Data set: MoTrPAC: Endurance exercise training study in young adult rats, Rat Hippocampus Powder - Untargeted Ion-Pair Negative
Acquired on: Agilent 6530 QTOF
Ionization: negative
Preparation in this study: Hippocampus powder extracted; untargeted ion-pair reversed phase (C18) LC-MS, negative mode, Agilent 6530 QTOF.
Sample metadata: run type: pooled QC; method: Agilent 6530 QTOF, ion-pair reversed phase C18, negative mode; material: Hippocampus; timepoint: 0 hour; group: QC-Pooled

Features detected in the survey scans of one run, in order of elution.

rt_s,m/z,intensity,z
817,899.057,2.0e3,-
817,700.041,1.9e3,-
817,852.061,1.9e3,-
817,579.015,1.8e3,-
817,907.061,1.6e3,-
817,923.070,1.6e3,-
817,886.062,1.4e3,-
818,765.042,3.8e3,1
818,661.031,3.6e3,-
818,619.020,3.5e3,-
818,689.035,3.3e3,-
818,663.029,3.1e3,1
818,839.053,2.9e3,-
818,635.021,2.6e3,-
818,445.198,2.6e3,-
818,740.044,2.5e3,-
818,869.056,2.5e3,-
818,678.034,2.3e3,-
818,720.039,2.1e3,-
818,854.065,2.0e3,-
818,565.010,2.0e3,-
818,897.051,2.0e3,-
818,824.054,1.9e3,-
818,597.030,1.9e3,-
818,644.043,1.8e3,-
818,953.042,1.7e3,-
818,814.055,1.7e3,-
818,571.017,1.5e3,-
818,612.031,1.4e3,-
819,448.173,5.2e3,-
819,769.043,3.4e3,-
819,671.035,2.8e3,-
819,833.048,2.6e3,-
819,806.054,2.3e3,-
819,674.044,2.3e3,-
819,822.057,2.1e3,-
819,856.059,2.1e3,-
819,838.052,1.7e3,-
819,642.034,1.7e3,-
819,527.009,1.7e3,-
819,862.061,1.6e3,-
819,596.025,1.6e3,-
819,864.067,1.5e3,-
819,949.057,1.2e3,-
820,699.023,3.1e3,1
820,758.048,2.3e3,-
820,776.045,2.2e3,-
820,607.019,2.1e3,-
820,726.045,2.1e3,-
820,736.058,2.1e3,-
820,796.054,2.0e3,-
820,430.292,1.9e3,-
820,680.038,1.8e3,-
820,883.056,1.6e3,1
820,581.016,1.6e3,-
820,858.068,1.5e3,-
820,602.018,1.4e3,-
821,701.032,4.2e3,-
821,1166.695,4.0e3,-
821,651.023,3.4e3,-
821,751.034,3.4e3,-
821,669.022,3.1e3,1
821,809.045,3.1e3,-
821,643.028,2.6e3,-
821,815.051,2.4e3,1
821,774.050,2.4e3,-
821,786.061,2.2e3,-
821,784.055,2.0e3,-
821,444.160,1.8e3,-
821,850.059,1.7e3,-
821,916.058,1.7e3,-
821,882.064,1.6e3,-
821,626.038,1.4e3,-
821,894.081,1.4e3,-
821,630.017,1.2e3,-
822,359.184,4.6e3,-
822,759.040,3.3e3,1
822,381.166,2.1e3,-
822,836.062,1.7e3,-
822,526.164,1.6e3,-
822,931.069,1.5e3,-
822,616.032,1.5e3,-
822,660.041,1.4e3,-
822,533.009,1.4e3,-
822,837.061,2.6e3,-
822,754.055,2.5e3,-
822,832.063,2.1e3,-
822,804.050,2.1e3,-
822,816.061,2.0e3,-
822,828.049,2.0e3,-
822,830.058,1.8e3,-
822,591.009,1.7e3,-
822,860.066,1.6e3,-
822,688.034,1.4e3,-
822,890.065,1.3e3,-
823,789.048,2.7e3,-
823,738.042,2.1e3,-
823,794.050,2.1e3,-
823,810.052,2.0e3,-
823,840.061,1.8e3,-
823,732.048,1.7e3,-
823,682.021,1.6e3,-
823,888.066,1.6e3,-
823,131.945,1.4e3,-
824,645.024,2.8e3,-
824,788.052,2.4e3,-
824,753.050,2.2e3,-
824,500.251,1.8e3,-
824,472.250,1.4e3,-
825,757.527,2.4e3,-
825,728.041,2.4e3,-
825,637.016,2.3e3,-
825,716.039,2.2e3,-
825,63.993,2.0e3,-
825,778.047,2.0e3,-
825,764.044,2.0e3,-
825,842.062,1.9e3,-
825,766.055,1.8e3,-
825,674.033,1.6e3,-
825,906.066,1.4e3,-
825,595.017,1.3e3,-
825,900.081,1.2e3,-
826,141.017,5.4e3,-
826,838.543,4.6e3,1
826,725.031,2.7e3,-
826,231.943,2.6e3,-
826,995.658,2.4e3,-
826,756.049,2.2e3,-
826,567.388,2.2e3,-
826,833.052,2.2e3,-
826,796.495,2.2e3,-
826,746.045,2.2e3,-
826,587.013,2.2e3,-
826,817.046,2.1e3,-
826,657.028,2.1e3,-
826,782.481,2.0e3,-
826,639.020,1.9e3,-
826,835.568,1.9e3,-
826,848.059,1.8e3,-
826,869.068,1.7e3,-
826,898.076,1.5e3,-
826,656.038,1.4e3,-
826,686.032,1.4e3,-
826,911.038,1.4e3,-
826,496.314,1.3e3,-
827,525.343,4.4e3,-
827,709.033,2.4e3,-
827,782.048,2.4e3,-
827,790.050,2.3e3,-
827,772.050,2.3e3,-
827,748.051,2.3e3,-
827,786.055,2.2e3,-
827,812.049,2.1e3,-
827,798.051,2.0e3,-
827,678.023,2.0e3,-
827,844.067,1.6e3,-
827,392.975,1.6e3,-
827,876.065,1.6e3,-
827,646.029,1.5e3,-
827,891.052,1.4e3,-
827,793.524,1.4e3,-
827,804.526,1.3e3,-
828,830.066,2.1e3,-
828,690.044,2.0e3,-
828,694.035,1.9e3,-
828,870.060,1.7e3,-
828,872.055,1.7e3,-
828,698.038,1.7e3,-
828,567.012,1.5e3,-
828,863.064,1.4e3,-
829,704.034,1.6e3,-
829,676.033,1.5e3,-
829,902.073,1.5e3,-
829,690.032,1.4e3,-
829,399.323,1.4e3,-
830,766.044,1.9e3,-
830,808.051,1.9e3,-
830,623.009,1.7e3,-
830,558.328,1.6e3,-
830,884.056,1.5e3,-
831,496.307,3.0e3,-
831,854.055,2.1e3,-
831,663.022,2.0e3,-
831,802.058,2.0e3,-
831,834.050,1.9e3,-
831,780.046,1.7e3,-
831,613.015,1.6e3,-
832,868.064,3.1e3,-
832,287.122,3.1e3,-
832,773.038,2.2e3,-
832,619.012,2.0e3,-
832,739.027,1.8e3,-
832,595.998,1.8e3,-
832,875.046,1.7e3,-
832,817.059,1.6e3,-
832,816.049,1.6e3,-
832,734.051,1.6e3,-
832,896.071,1.6e3,-
832,919.047,1.4e3,-
832,748.040,1.4e3,-
